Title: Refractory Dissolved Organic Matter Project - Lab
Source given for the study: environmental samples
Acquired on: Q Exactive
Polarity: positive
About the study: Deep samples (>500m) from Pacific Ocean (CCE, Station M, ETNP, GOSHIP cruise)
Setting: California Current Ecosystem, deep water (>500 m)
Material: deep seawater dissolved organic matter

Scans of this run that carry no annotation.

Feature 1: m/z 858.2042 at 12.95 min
W (up to 5%): 560.474; 66.970; 633.224; 774.365; 575.490; 142.968; 491.343; 412.358; 561.474; 76.002; 601.803; 106.046; 121.030; 387.851; 50.030; 112.036; 79.925
Vs (over 50%): 858.203

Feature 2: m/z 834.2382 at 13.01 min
M (5 to 20%): 149.045; 417.037
S (20 to 50%): 301.059; 357.066; 356.070; 359.028; 91.057; 300.062; 285.009; 361.025; 225.043; 360.028; 240.095; 241.093
Vs (over 50%): 299.061; 239.095; 167.055; 355.069

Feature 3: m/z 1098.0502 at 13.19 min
M (5 to 20%): 126.835; 343.945; 70.048; 547.895; 1091.952; 165.089; 217.949; 399.704; 261.160; 277.213; 136.898
S (20 to 50%): 561.520; 559.515
Vs (over 50%): 560.518

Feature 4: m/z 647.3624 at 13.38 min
W (up to 5%): 52.060; 169.792; 258.776; 178.118; 96.035; 51.068; 61.923
M (5 to 20%): 352.828; 239.241; 221.247; 478.713; 292.169; 637.988; 644.711; 584.422; 614.719
Vs (over 50%): 647.361

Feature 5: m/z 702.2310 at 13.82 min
M (5 to 20%): 303.018; 373.075; 287.010; 225.042
S (20 to 50%): 301.058; 223.063; 300.061; 360.028; 285.008; 375.078; 167.055
Vs (over 50%): 355.069; 357.067; 299.060; 361.025; 91.057; 356.069; 359.027

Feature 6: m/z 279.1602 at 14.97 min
M (5 to 20%): 72.984; 172.999; 236.765; 78.938; 118.856; 65.003; 54.971; 56.088; 57.917; 60.906
S (20 to 50%): 279.158; 255.878; 219.101
Vs (over 50%): 149.022

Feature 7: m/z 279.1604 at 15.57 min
M (5 to 20%): 261.148; 205.085; 105.854; 209.094; 91.988; 145.842; 146.050; 97.948; 243.099
S (20 to 50%): 167.032; 233.117; 279.158
Vs (over 50%): 149.023

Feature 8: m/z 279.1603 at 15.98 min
M (5 to 20%): 204.808; 261.147; 275.893; 103.126; 219.101; 74.932; 124.910; 136.991; 148.047
S (20 to 50%): 191.106; 279.161; 261.112; 233.117; 187.112; 167.034; 233.080
Vs (over 50%): 149.023
